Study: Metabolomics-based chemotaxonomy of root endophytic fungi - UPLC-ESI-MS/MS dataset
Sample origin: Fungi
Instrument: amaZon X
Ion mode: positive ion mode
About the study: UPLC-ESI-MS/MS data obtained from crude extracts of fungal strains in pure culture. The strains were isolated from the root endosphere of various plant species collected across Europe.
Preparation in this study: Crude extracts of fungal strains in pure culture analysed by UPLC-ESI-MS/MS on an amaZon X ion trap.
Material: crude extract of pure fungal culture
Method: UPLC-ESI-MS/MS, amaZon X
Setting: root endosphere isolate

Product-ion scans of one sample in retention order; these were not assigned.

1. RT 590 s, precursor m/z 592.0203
173.1122 / 140; 201.1619 / 117; 203.1589 / 80; 227.1118 / 74; 269.1796 / 235;
271.1843 / 76; 297.1525 / 176; 299.2287 / 93; 313.2780 / 312; 314.1999 / 231;
315.2903 / 194; 353.2652 / 309; 354.3701 / 109; 381.3056 / 315; 382.3155 / 112;
383.3425 / 132; 409.3057 / 1000; 410.2913 / 249; 411.3591 / 313; 427.3289 / 380;
428.3759 / 136; 429.2400 / 290; 437.1817 / 107; 521.4294 / 74; 555.3972 / 121;
573.3254 / 653; 574.3549 / 178; 575.2612 / 179

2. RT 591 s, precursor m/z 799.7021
270.0975 / 33; 271.0612 / 47; 369.2192 / 78; 451.2427 / 121; 453.2621 / 392;
454.2512 / 95; 495.2456 / 255; 549.3198 / 157; 550.2473 / 47; 551.3308 / 273;
552.3145 / 68; 593.3312 / 209; 597.4133 / 68; 605.4299 / 67; 617.3408 / 32;
619.3629 / 1000; 620.3513 / 449; 621.3550 / 68; 635.5023 / 32; 637.3586 / 100;
638.3905 / 48; 639.3188 / 38; 647.3530 / 35; 665.4440 / 58; 737.4481 / 105;
738.4172 / 33

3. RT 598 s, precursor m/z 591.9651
187.1021 / 129; 195.0728 / 127; 199.0726 / 138; 211.1638 / 119; 269.1153 / 226;
297.1577 / 155; 298.1751 / 114; 299.1830 / 150; 311.2157 / 133; 313.2640 / 221;
314.2125 / 223; 315.2191 / 351; 353.3645 / 196; 355.3251 / 205; 381.3519 / 645;
383.1730 / 117; 391.2818 / 118; 408.1920 / 170; 409.2995 / 934; 410.3241 / 383;
411.3293 / 354; 427.2936 / 694; 429.2467 / 148; 437.3147 / 156; 439.2956 / 160;
555.2924 / 216; 573.3428 / 1000; 574.3285 / 290

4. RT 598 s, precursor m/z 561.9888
173.1263 / 174; 187.1351 / 87; 201.1389 / 113; 202.1908 / 69; 241.1091 / 69;
255.1902 / 79; 259.1920 / 78; 269.1469 / 217; 271.1952 / 121; 297.1377 / 141;
299.3008 / 175; 313.2537 / 544; 314.3190 / 204; 315.2637 / 382; 317.2605 / 78;
353.3205 / 118; 381.2951 / 330; 382.2963 / 120; 383.2866 / 133; 391.3201 / 74;
407.2409 / 123; 409.3260 / 1000; 410.3307 / 213; 411.3271 / 351; 427.3522 / 437;
428.3941 / 145; 429.3111 / 126; 543.3517 / 234

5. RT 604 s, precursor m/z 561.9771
173.1482 / 184; 187.0821 / 108; 201.1394 / 114; 255.1696 / 92; 259.1849 / 129;
269.1760 / 243; 271.1772 / 130; 297.1686 / 143; 301.2766 / 97; 313.1970 / 266;
314.2430 / 182; 315.2366 / 369; 353.3094 / 181; 354.1710 / 99; 355.1385 / 107;
381.3108 / 395; 382.2978 / 142; 383.3400 / 198; 391.2209 / 101; 409.2896 / 1000;
410.3156 / 325; 411.3383 / 342; 427.3527 / 461; 428.3058 / 170; 429.3084 / 158;
449.3036 / 145; 543.3085 / 264; 544.2128 / 81

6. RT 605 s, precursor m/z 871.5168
399.1858 / 34; 493.2975 / 37; 495.2852 / 1000; 496.2529 / 208; 497.2465 / 31;
593.3344 / 591; 594.2988 / 180; 595.3462 / 34; 649.4128 / 40; 667.3984 / 146;
668.3503 / 72; 689.3047 / 47; 707.3719 / 214; 708.3550 / 75; 709.3477 / 50;
751.4461 / 75; 752.4030 / 31; 853.4447 / 67; 854.3953 / 33

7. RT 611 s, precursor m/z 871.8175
242.9788 / 73; 399.1671 / 98; 437.2314 / 95; 441.1667 / 118; 453.2328 / 780;
454.2404 / 169; 495.2425 / 1000; 496.3068 / 391; 497.1884 / 67; 551.3173 / 553;
552.2784 / 123; 593.3000 / 825; 594.3046 / 287; 649.3323 / 98; 665.3543 / 58;
667.3657 / 234; 668.4138 / 83; 669.3098 / 68; 689.3518 / 104; 690.3745 / 96;
691.4107 / 63; 707.3629 / 300; 708.4044 / 116; 709.4210 / 367; 710.4424 / 119;
751.4521 / 91; 853.4418 / 134; 854.4172 / 73

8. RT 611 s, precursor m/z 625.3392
287.0140 / 38; 289.1383 / 144; 290.1384 / 39; 303.2609 / 30; 419.1953 / 74;
545.4105 / 38; 546.4069 / 37; 563.3224 / 500; 564.2739 / 74; 565.2510 / 42;
589.2607 / 103; 590.1964 / 77; 607.2521 / 1000; 608.2001 / 298; 609.2354 / 70

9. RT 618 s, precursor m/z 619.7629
199.1270 / 30; 201.1043 / 38; 217.1490 / 31; 231.1828 / 39; 241.2182 / 39;
243.1649 / 38; 255.1626 / 36; 257.2125 / 37; 271.2509 / 44; 299.2599 / 36;
329.2517 / 36; 343.2805 / 45; 397.2721 / 39; 515.4575 / 48; 533.4460 / 65;
534.4460 / 37; 583.4330 / 110; 584.4926 / 32; 601.4697 / 1000; 602.4694 / 318

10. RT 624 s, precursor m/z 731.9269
355.2067 / 73; 392.1781 / 32; 397.2572 / 58; 469.2672 / 103; 695.4016 / 103;
695.6079 / 46; 696.5295 / 51; 697.4040 / 44; 712.3821 / 36; 713.5038 / 1000;
714.4911 / 442; 715.3463 / 88

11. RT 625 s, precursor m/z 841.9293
242.9344 / 43; 245.0071 / 80; 369.1999 / 80; 389.2303 / 53; 437.2841 / 86;
453.2624 / 194; 454.2657 / 48; 493.3164 / 45; 495.2615 / 1000; 496.2397 / 307;
551.2981 / 153; 552.3169 / 36; 591.2958 / 36; 593.3148 / 715; 594.3364 / 197;
595.3038 / 55; 619.3616 / 483; 620.3217 / 189; 637.4036 / 329; 638.4264 / 137;
679.3466 / 168; 680.3571 / 47; 689.3222 / 56; 707.3987 / 243; 708.4381 / 74;
779.4342 / 84; 823.4531 / 65; 824.4612 / 66

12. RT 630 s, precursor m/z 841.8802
243.0285 / 34; 453.3088 / 43; 495.2866 / 1000; 496.2865 / 294; 497.2684 / 41;
551.3187 / 39; 593.2921 / 527; 594.3069 / 177; 595.3193 / 48; 619.3632 / 51;
637.3413 / 97; 638.4532 / 30; 707.3887 / 103

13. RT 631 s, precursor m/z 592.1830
173.0865 / 113; 195.1467 / 111; 269.1804 / 111; 297.1751 / 177; 298.2939 / 121;
313.3130 / 412; 314.1693 / 111; 314.9443 / 101; 315.2964 / 312; 323.1290 / 169;
341.1320 / 169; 353.2843 / 187; 381.2607 / 440; 383.3050 / 255; 391.3912 / 108;
409.3368 / 1000; 410.2672 / 355; 411.2463 / 197; 411.4083 / 113; 427.3144 / 519;
428.1758 / 97; 429.2969 / 159; 437.2932 / 124; 439.2248 / 144; 555.2773 / 117;
573.3107 / 613; 574.2034 / 171; 575.3597 / 370

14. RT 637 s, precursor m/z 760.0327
269.0599 / 45; 355.2376 / 62; 397.2286 / 157; 441.3053 / 93; 469.2993 / 95;
723.4337 / 48; 724.6068 / 57; 741.5632 / 1000; 742.5649 / 466; 743.5788 / 109

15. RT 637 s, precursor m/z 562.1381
173.1453 / 168; 187.0847 / 103; 201.1515 / 102; 245.1944 / 77; 255.1158 / 120;
259.2950 / 100; 269.2206 / 293; 297.0783 / 96; 299.2506 / 198; 311.1619 / 194;
313.2391 / 291; 314.2542 / 223; 315.2725 / 350; 353.3159 / 203; 355.2894 / 118;
369.2912 / 111; 381.2898 / 295; 382.3175 / 142; 383.3677 / 132; 407.1832 / 107;
409.2837 / 1000; 410.3871 / 169; 411.3157 / 183; 427.3734 / 509; 429.3017 / 99;
449.2154 / 79; 543.3319 / 242; 545.3726 / 169

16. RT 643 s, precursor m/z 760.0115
251.2400 / 32; 269.0870 / 31; 300.1086 / 32; 397.2205 / 91; 407.1759 / 44;
423.3625 / 77; 441.3108 / 40; 465.3183 / 57; 469.3217 / 58; 483.3675 / 36;
538.3416 / 37; 685.1727 / 46; 697.2545 / 34; 703.3171 / 33; 721.2753 / 47;
723.4449 / 41; 724.4775 / 36; 727.2154 / 44; 727.4301 / 111; 729.2687 / 62;
739.5093 / 534; 740.5438 / 411; 741.5779 / 1000; 742.1986 / 44; 742.5464 / 370;
743.5302 / 52; 755.5004 / 36; 757.5503 / 524

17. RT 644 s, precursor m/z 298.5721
109.0511 / 125; 131.0842 / 112; 139.0514 / 38; 163.1155 / 251; 171.1472 / 49;
177.1156 / 182; 185.0675 / 100; 186.9904 / 256; 195.1774 / 79; 223.1457 / 35;
240.9904 / 64; 243.1293 / 151; 263.1198 / 69; 268.2350 / 206; 270.2718 / 49;
279.2566 / 1000; 280.2365 / 250; 281.0275 / 410; 281.3125 / 30; 282.0530 / 143

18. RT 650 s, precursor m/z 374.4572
144.0962 / 35; 170.0703 / 74; 175.1369 / 159; 177.2091 / 56; 184.1067 / 44;
188.0374 / 37; 200.0611 / 79; 346.1962 / 312; 347.2695 / 81; 356.1898 / 1000;
357.1423 / 214

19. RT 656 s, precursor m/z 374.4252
144.0340 / 64; 170.0605 / 69; 175.1446 / 171; 176.1364 / 51; 177.1195 / 54;
184.0962 / 39; 200.0499 / 75; 205.1122 / 51; 346.2256 / 283; 347.2014 / 67;
356.1905 / 1000; 357.2014 / 210

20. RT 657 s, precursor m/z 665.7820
202.9771 / 126; 453.2729 / 335; 454.2427 / 107; 465.2654 / 113; 467.2801 / 134;
503.3144 / 42; 533.2768 / 109; 535.3856 / 128; 536.3291 / 30; 551.2756 / 183;
552.3632 / 39; 585.2754 / 75; 603.3201 / 99; 604.4496 / 36; 647.3345 / 1000;
648.3548 / 354; 649.3061 / 59

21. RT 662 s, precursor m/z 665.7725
202.9897 / 145; 301.0804 / 164; 310.1165 / 30; 331.1729 / 80; 347.1139 / 39;
389.2917 / 70; 399.1771 / 100; 453.2276 / 273; 454.3196 / 187; 465.3142 / 52;
467.2831 / 133; 468.3957 / 35; 496.2695 / 43; 497.2580 / 71; 503.2865 / 90;
535.3843 / 49; 551.2828 / 219; 552.2969 / 83; 575.5481 / 86; 576.4022 / 40;
593.4601 / 262; 594.3902 / 71; 603.2992 / 45; 605.3700 / 75; 629.1821 / 54;
647.3494 / 1000; 648.3519 / 379; 649.3290 / 120

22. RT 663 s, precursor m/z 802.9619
398.1374 / 61; 400.0921 / 56; 401.0826 / 39; 428.1039 / 62; 429.1906 / 49;
430.1174 / 361; 431.1325 / 90; 462.0367 / 34; 608.1625 / 61; 626.1330 / 46;
627.1648 / 47; 637.1636 / 110; 638.1713 / 163; 639.1634 / 76; 715.2776 / 72;
716.3517 / 41; 740.3166 / 65; 741.3416 / 178; 742.2966 / 145; 743.2788 / 107;
745.2660 / 97; 753.3373 / 68; 770.2988 / 853; 771.2819 / 1000; 772.2840 / 365;
773.2943 / 519; 774.2866 / 147; 783.3060 / 81

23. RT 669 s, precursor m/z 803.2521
396.1774 / 37; 398.1357 / 80; 400.1159 / 93; 402.1396 / 36; 427.1238 / 52;
428.1224 / 89; 429.0910 / 40; 430.1531 / 377; 431.1485 / 100; 608.1395 / 39;
637.1830 / 101; 638.1478 / 128; 639.1331 / 55; 715.2410 / 82; 716.3733 / 39;
741.3030 / 231; 742.3503 / 82; 743.3373 / 121; 745.3285 / 67; 753.2140 / 34;
754.3161 / 35; 770.3559 / 455; 771.3370 / 1000; 772.2816 / 288; 773.2860 / 522;
774.2905 / 182; 783.2903 / 46; 786.2698 / 32

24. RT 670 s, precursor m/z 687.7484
251.1454 / 100; 301.2505 / 104; 337.2078 / 102; 338.2693 / 99; 367.1160 / 208;
375.1382 / 114; 431.2950 / 145; 474.1902 / 186; 503.1414 / 164; 556.2220 / 141;
561.3991 / 1000; 562.3691 / 293; 583.3832 / 125; 601.1974 / 99; 606.3789 / 680;
607.4375 / 122; 627.2150 / 166; 633.1795 / 105; 640.9236 / 117; 643.2539 / 110;
651.1966 / 156; 653.1877 / 175; 668.3372 / 431; 668.5206 / 189; 669.4103 / 802;
670.1789 / 208; 670.5712 / 154; 671.4106 / 793

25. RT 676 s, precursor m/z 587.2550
197.9892 / 888; 199.0815 / 129; 225.0327 / 131; 225.9646 / 326; 227.0071 / 717;
243.0001 / 269; 269.0833 / 230; 270.0506 / 74; 295.0224 / 100; 320.1058 / 92;
328.0252 / 1000; 328.9993 / 139; 339.0844 / 611; 340.0897 / 108; 341.0320 / 94;
355.0882 / 367; 356.0551 / 565; 357.0193 / 424; 397.1057 / 77; 399.1254 / 290;
425.1600 / 413; 426.1226 / 149; 441.0663 / 99; 455.1591 / 130; 469.1547 / 477;
470.1924 / 90; 483.2283 / 152; 568.3414 / 80

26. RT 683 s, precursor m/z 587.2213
198.0087 / 232; 224.9578 / 93; 226.0035 / 111; 227.0000 / 232; 242.9209 / 59;
269.0043 / 150; 322.2173 / 51; 328.0641 / 434; 329.1016 / 84; 339.0529 / 120;
355.0815 / 209; 356.0073 / 163; 356.9861 / 71; 391.1889 / 50; 396.2236 / 146;
399.0734 / 219; 449.2896 / 52; 456.0442 / 67; 456.3422 / 79; 469.0376 / 51;
474.3138 / 334; 475.3309 / 133; 556.0586 / 55; 567.3370 / 151; 568.3649 / 1000;
569.3555 / 382; 570.2606 / 120; 585.2434 / 59

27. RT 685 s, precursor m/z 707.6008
335.3009 / 118; 495.2658 / 277; 496.2509 / 156; 509.2282 / 188; 525.4946 / 124;
560.2764 / 167; 561.4354 / 135; 587.3627 / 1000; 588.4357 / 214; 589.3265 / 181;
593.2372 / 169; 606.2523 / 171; 607.2303 / 334; 608.2986 / 194; 635.3486 / 150;
660.1554 / 251; 661.1425 / 120; 663.3051 / 267; 676.2832 / 241; 677.3835 / 192;
678.2994 / 151; 687.4684 / 159; 688.2070 / 572; 689.4471 / 657; 690.2775 / 323;
691.3286 / 362; 693.4930 / 164; 705.3453 / 432

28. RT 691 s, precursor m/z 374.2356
170.0605 / 92; 175.1459 / 131; 177.1185 / 75; 184.1104 / 30; 200.0725 / 75;
201.0759 / 35; 205.1826 / 57; 346.1790 / 273; 347.1939 / 45; 356.1632 / 1000;
357.1411 / 165

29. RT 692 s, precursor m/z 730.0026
641.4323 / 90; 693.4867 / 45; 698.3123 / 36; 710.5377 / 36; 711.4683 / 1000;
712.4713 / 428; 713.4173 / 129

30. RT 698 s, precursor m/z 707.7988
243.0084 / 70; 245.0300 / 413; 245.9798 / 37; 373.3130 / 32; 437.2433 / 96;
495.2587 / 458; 496.3022 / 105; 507.2337 / 50; 575.2939 / 63; 576.3101 / 38;
577.3399 / 87; 593.2620 / 248; 594.2906 / 66; 627.3301 / 30; 645.4408 / 110;
646.4099 / 39; 689.3456 / 1000; 690.3699 / 417; 691.3335 / 94
